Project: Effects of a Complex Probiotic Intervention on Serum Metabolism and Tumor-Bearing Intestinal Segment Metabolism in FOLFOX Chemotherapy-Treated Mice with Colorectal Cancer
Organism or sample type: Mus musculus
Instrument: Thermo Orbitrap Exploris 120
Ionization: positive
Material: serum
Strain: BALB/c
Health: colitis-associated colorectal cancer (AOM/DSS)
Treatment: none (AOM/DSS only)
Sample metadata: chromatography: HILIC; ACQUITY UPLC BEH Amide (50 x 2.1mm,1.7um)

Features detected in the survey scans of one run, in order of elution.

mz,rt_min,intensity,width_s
137.046,1.24,1.3e5,9
1000.410,1.24,1.2e5,19
456.404,1.24,1.2e5,11
143.064,1.24,1.2e5,8
1193.588,1.24,1.2e5,10
1117.078,1.24,1.1e5,11
725.048,1.24,9.9e4,8
821.070,1.25,1.4e6,20
1193.092,1.25,9.0e5,17
181.053,1.25,6.0e5,6
716.024,1.25,4.4e5,21
873.574,1.25,3.6e5,17
417.555,1.25,3.5e5,20
869.080,1.25,3.0e5,14
714.029,1.25,2.4e5,21
710.988,1.25,2.1e5,21
998.413,1.25,2.1e5,16
666.055,1.25,2.0e5,17
871.577,1.25,1.9e5,9
473.554,1.25,1.7e5,13
654.072,1.25,1.7e5,21
601.069,1.25,1.7e5,13
482.324,1.25,1.6e5,12
880.064,1.25,1.6e5,12
556.441,1.25,1.4e5,6
474.552,1.25,1.1e5,8
71.037,1.25,1.1e5,5
1071.745,1.25,9.5e4,8
870.079,1.27,7.5e5,19
136.048,1.27,3.5e5,5
722.016,1.27,3.0e5,20
872.575,1.27,2.8e5,17
713.001,1.27,2.4e5,11
997.083,1.27,2.0e5,15
714.981,1.27,1.9e5,21
908.077,1.27,1.9e5,13
1086.751,1.27,1.8e5,9
470.558,1.27,1.6e5,12
868.082,1.27,1.5e5,12
1030.088,1.27,1.4e5,9
565.520,1.27,1.3e5,8
885.538,1.27,1.3e5,12
555.555,1.27,1.2e5,11
978.582,1.27,9.8e4,7
126.055,1.27,8.5e4,6
817.076,1.28,1.1e6,20
1033.082,1.28,5.5e5,21
711.004,1.28,2.3e5,12
979.413,1.28,1.8e5,21
1196.579,1.28,1.5e5,9
1069.749,1.28,1.4e5,15
1194.585,1.28,1.4e5,7
179.064,1.28,1.1e5,5
564.521,1.28,9.8e4,7
454.389,1.29,4.0e5,12
684.203,1.29,3.8e5,70
820.071,1.29,1.7e5,16
132.899,1.29,1.6e5,19
472.342,1.29,1.6e5,11
536.165,1.29,1.4e5,56
870.578,1.29,1.4e5,13
758.222,1.29,1.4e5,33
1089.414,1.29,1.2e5,17
258.108,1.30,4.5e5,6
1037.077,1.30,2.8e5,20
259.092,1.30,2.3e5,6
999.078,1.30,2.0e5,28
1086.085,1.30,1.7e5,24
1087.417,1.30,1.6e5,28
822.069,1.30,1.4e5,18
101.071,1.30,9.7e4,6
112.050,1.31,6.5e5,7
1069.083,1.31,1.6e5,19
610.055,1.31,1.3e5,23
1119.577,1.31,1.3e5,11
263.102,1.32,8.8e5,4
450.358,1.32,2.5e5,16
909.407,1.32,1.8e5,23
929.072,1.32,1.6e5,11
780.551,1.32,9.0e4,7
553.559,1.33,2.3e5,14
714.997,1.34,1.6e5,10
980.744,1.34,1.6e5,15
231.087,1.35,1.4e5,21
244.191,1.37,2.1e5,3
997.747,1.37,1.9e5,19
1118.076,1.37,1.0e5,5
498.058,1.37,9.9e4,6
204.086,1.38,9.8e4,15
177.066,1.38,9.7e4,4
170.970,1.38,8.4e4,13
452.373,1.39,3.3e5,13
158.117,1.39,3.1e5,3
148.060,1.39,9.0e4,10
147.055,1.39,7.9e4,4
827.602,1.40,1.8e5,14
1088.748,1.40,1.7e5,17
142.086,1.40,1.2e5,12
1112.087,1.40,1.1e5,4
304.108,1.40,9.3e4,5
428.374,1.41,1.9e6,11
775.574,1.41,1.1e6,13
1194.588,1.41,1.0e5,9
1196.581,1.41,9.0e4,3
74.060,1.41,8.5e4,8
451.360,1.41,8.5e4,6
90.410,1.42,9.5e5,3
1115.082,1.42,2.0e5,26
1068.418,1.42,1.2e5,13
840.701,1.42,1.2e5,11
730.734,1.42,1.1e5,10
1030.087,1.42,9.0e4,8
226.082,1.43,2.3e6,6
981.409,1.43,2.0e5,17
208.071,1.43,1.4e5,5
364.220,1.43,1.2e5,16
190.061,1.43,1.1e5,5
452.394,1.43,8.8e4,4
89.401,1.43,7.7e4,5
178.040,1.43,7.6e4,5
87.044,1.44,2.8e5,3
686.201,1.44,2.2e5,57
154.168,1.44,2.1e5,3
594.376,1.44,1.0e5,11
773.558,1.44,1.0e5,7
118.068,1.44,8.6e4,12
228.196,1.44,8.4e4,5
89.514,1.45,4.0e5,14
446.326,1.45,2.9e5,11
839.700,1.45,2.2e5,12
89.290,1.45,1.5e5,12
802.594,1.45,1.4e5,10
880.065,1.45,9.0e4,9
90.410,1.46,1.9e6,3
90.521,1.46,9.9e5,4
831.637,1.46,5.5e5,13
829.620,1.46,3.7e5,12
89.625,1.46,2.0e5,13
792.610,1.46,1.7e5,12
88.021,1.46,9.0e4,21
979.584,1.46,8.9e4,3
1084.086,1.46,8.5e4,4
194.070,1.46,7.5e4,3
833.652,1.48,9.1e5,17
90.186,1.49,8.3e5,4
801.589,1.49,2.3e5,12
841.716,1.49,2.0e5,15
290.129,1.49,1.4e5,3
280.162,1.49,9.5e4,10
159.051,1.50,2.7e6,5
116.045,1.50,8.8e5,5
830.623,1.50,1.9e5,12
181.033,1.50,1.7e5,5
88.050,1.50,9.1e4,4
179.063,1.50,8.8e4,11
803.656,1.50,8.6e4,5
176.078,1.51,3.7e5,5
203.015,1.51,3.2e5,5
414.358,1.51,2.4e5,11
819.637,1.51,1.1e5,9
993.329,1.51,6.5e4,5
89.738,1.52,8.0e5,11
90.297,1.52,5.8e5,5
834.655,1.52,5.0e5,17
89.849,1.52,3.9e5,12
438.379,1.52,1.2e5,9
166.072,1.53,1.4e6,6
791.605,1.53,3.1e5,13
412.342,1.53,1.6e5,10
277.216,1.53,8.7e4,4
793.621,1.54,6.7e5,11
422.326,1.54,5.1e5,9
825.684,1.54,3.0e5,10
821.653,1.54,2.0e5,13
978.749,1.54,1.0e5,7
908.079,1.54,8.7e4,9
835.666,1.55,1.5e6,13
827.701,1.55,8.2e5,12
852.643,1.55,1.7e5,9
980.744,1.55,1.3e5,9
548.067,1.55,7.4e4,10
90.521,1.56,1.8e6,9
90.297,1.56,6.8e5,6
90.633,1.56,4.3e5,9
928.073,1.56,1.1e5,7
819.738,1.56,1.1e5,7
952.580,1.56,9.8e4,4
90.186,1.57,1.4e6,8
271.092,1.57,3.9e5,6
88.853,1.57,3.8e5,10
908.743,1.57,1.5e5,8
98.071,1.57,7.8e4,4
203.423,1.57,7.8e4,5
133.072,1.59,6.0e5,5
155.054,1.59,1.4e5,4
89.962,1.59,1.4e5,8
1195.585,1.59,9.4e4,5
384.311,1.59,8.9e4,5
87.631,1.59,8.8e4,3
719.099,1.59,6.5e4,5
394.295,1.60,7.5e5,11
464.386,1.60,1.4e5,9
1038.076,1.60,1.1e5,6
301.139,1.60,1.0e5,3
790.677,1.60,9.7e4,7
130.159,1.60,7.9e4,8
803.692,1.61,2.0e5,12
730.733,1.61,8.2e4,7
288.005,1.61,7.1e4,3
396.311,1.62,1.5e6,10
346.999,1.62,1.1e5,9
421.549,1.62,1.0e5,7
78.175,1.63,6.9e5,3
144.065,1.63,2.2e5,11
81.290,1.64,9.5e5,3
130.065,1.64,5.5e5,7
130.050,1.64,2.6e5,14
168.032,1.65,3.6e5,2
126.022,1.65,3.3e5,2
151.061,1.65,1.8e5,21
114.055,1.65,1.6e5,11
391.284,1.65,1.3e5,7
79.008,1.66,1.2e6,13
79.452,1.66,1.1e6,4
363.216,1.66,7.4e5,3
116.070,1.66,6.3e5,7
139.050,1.66,4.0e5,2
194.081,1.67,2.8e6,3
81.401,1.67,2.4e6,2
782.567,1.67,2.4e6,11
771.638,1.67,1.9e6,3
781.620,1.67,1.8e6,11
797.653,1.67,1.7e6,3
806.571,1.67,1.6e6,5
810.602,1.67,1.6e6,6
112.050,1.67,1.6e6,4
735.994,1.67,1.5e6,3
733.993,1.67,1.3e6,4
732.000,1.67,1.3e6,3
779.603,1.67,8.4e5,3
737.990,1.67,7.9e5,3
718.021,1.67,7.9e5,2
185.071,1.67,7.5e5,3
808.583,1.67,7.5e5,7
87.295,1.67,7.3e5,3
729.998,1.67,6.8e5,2
392.279,1.67,6.5e5,6
214.086,1.67,6.2e5,3
84.181,1.67,6.1e5,4
834.597,1.67,5.9e5,4
720.017,1.67,5.7e5,3
817.704,1.67,5.5e5,5
358.979,1.67,5.2e5,2
76.039,1.67,4.3e5,3
600.403,1.67,4.2e5,5
360.976,1.67,4.2e5,2
563.263,1.67,3.5e5,3
741.589,1.67,3.4e5,2
312.130,1.67,3.1e5,4
87.407,1.67,2.8e5,10
180.088,1.67,2.4e5,5
87.071,1.67,2.3e5,8
81.066,1.69,2.2e6,4
751.573,1.69,1.7e6,3
835.664,1.69,1.5e6,3
159.076,1.69,1.4e6,6
118.032,1.69,1.4e6,12
580.432,1.69,1.3e6,5
784.584,1.69,1.3e6,7
851.637,1.69,1.1e6,5
81.177,1.69,9.3e5,5
536.406,1.69,7.5e5,5
902.569,1.69,6.8e5,2
803.662,1.69,6.1e5,7
358.295,1.69,5.5e5,7
713.556,1.69,5.5e5,7
84.405,1.69,5.2e5,4
834.652,1.69,4.4e5,2
122.081,1.69,4.1e5,14
769.616,1.69,3.9e5,5
777.594,1.69,3.7e5,3
171.091,1.69,3.3e5,11
82.847,1.69,3.2e5,4
128.070,1.69,3.1e5,24
80.842,1.69,3.1e5,4
87.519,1.69,3.1e5,3
594.447,1.69,3.0e5,4
436.354,1.69,2.7e5,3
191.081,1.69,2.3e5,3
137.046,1.69,2.3e5,6
769.561,1.70,2.6e6,5
76.618,1.70,2.4e6,3
298.114,1.70,1.9e6,5
166.072,1.70,1.1e6,5
767.542,1.70,1.0e6,5
714.563,1.70,9.5e5,6
739.575,1.70,7.4e5,3
81.513,1.70,6.5e5,5
736.567,1.70,5.6e5,3
761.522,1.70,4.7e5,6
274.274,1.70,4.6e5,12
162.066,1.70,4.3e5,8
80.729,1.70,4.3e5,3
156.984,1.70,3.8e5,4
611.183,1.70,3.4e5,5
78.063,1.71,2.6e6,3
787.606,1.71,1.5e6,9
777.494,1.71,1.1e6,5
80.618,1.71,1.1e6,7
115.086,1.71,1.0e6,7
82.393,1.71,8.4e5,6
726.056,1.71,7.8e5,5
86.096,1.71,7.4e5,3
79.844,1.71,3.9e5,5
104.107,1.71,3.4e5,11
715.575,1.72,2.9e6,6
739.513,1.72,2.6e6,7
79.733,1.72,8.2e5,6
1084.825,1.72,7.6e5,3
1076.842,1.72,6.4e5,3
781.550,1.72,6.0e5,6
242.113,1.72,5.9e5,4
812.608,1.72,5.3e5,7
1080.366,1.72,5.0e5,3
755.548,1.72,4.0e5,4
82.504,1.72,3.6e5,5
726.600,1.72,3.3e5,5
572.372,1.73,2.6e6,7
1065.849,1.73,1.4e6,4
126.066,1.73,1.4e6,6
78.510,1.73,7.3e5,7
1073.834,1.73,6.3e5,4
944.679,1.73,5.3e5,3
703.079,1.73,5.1e5,7
176.018,1.73,5.1e5,5
596.369,1.73,4.8e5,6
410.290,1.73,3.9e5,7
113.071,1.73,3.8e5,12
90.055,1.73,3.4e5,9
570.456,1.73,3.2e5,10
174.128,1.73,2.6e5,3
722.546,1.74,2.1e6,5
155.174,1.74,1.2e6,3
182.048,1.74,1.1e6,3
371.264,1.74,1.1e6,5
699.541,1.74,6.6e5,7
175.896,1.74,6.5e5,8
721.541,1.74,6.0e5,5
998.230,1.74,5.5e5,3
175.890,1.74,3.5e5,5
176.146,1.74,3.3e5,6
176.142,1.74,1.9e5,3
302.214,1.75,2.9e6,6
704.658,1.75,2.4e6,7
508.376,1.75,2.0e6,6
550.329,1.75,9.1e5,3
622.479,1.75,8.7e5,7
642.932,1.75,7.2e5,3
185.077,1.75,3.8e5,11
97.076,1.75,3.6e5,10
154.079,1.75,2.3e5,3
135.044,1.75,2.0e5,7
711.541,1.76,2.1e6,7
76.730,1.76,1.8e6,6
727.515,1.76,1.5e6,7
158.012,1.76,1.0e6,11
687.542,1.76,1.0e6,7
526.330,1.76,8.6e5,7
636.495,1.76,7.6e5,7
987.233,1.76,5.4e5,3
801.539,1.76,4.4e5,5
223.169,1.76,3.5e5,4
136.085,1.76,3.4e5,4
131.092,1.76,2.5e5,5
536.371,1.77,1.8e6,5
1135.670,1.77,1.8e6,5
174.102,1.77,1.4e6,5
283.172,1.77,7.9e5,5
634.481,1.77,7.8e5,6
356.279,1.77,4.9e5,9
632.945,1.77,4.1e5,3
122.071,1.77,3.9e5,14
76.841,1.77,3.2e5,6
187.225,1.77,2.9e5,9
142.086,1.77,2.7e5,5
118.086,1.77,2.5e5,7
506.361,1.78,2.4e6,5
673.526,1.78,1.5e6,6
590.381,1.78,1.2e6,5
75.061,1.78,1.1e6,5
173.071,1.78,1.0e6,15
525.425,1.78,8.3e5,5
630.445,1.78,6.0e5,5
545.287,1.78,5.8e5,4
1151.795,1.78,5.8e5,5
70.065,1.78,4.8e5,15
129.066,1.78,4.5e5,7
602.392,1.78,4.3e5,3
1082.722,1.78,4.2e5,3
75.172,1.78,4.2e5,5
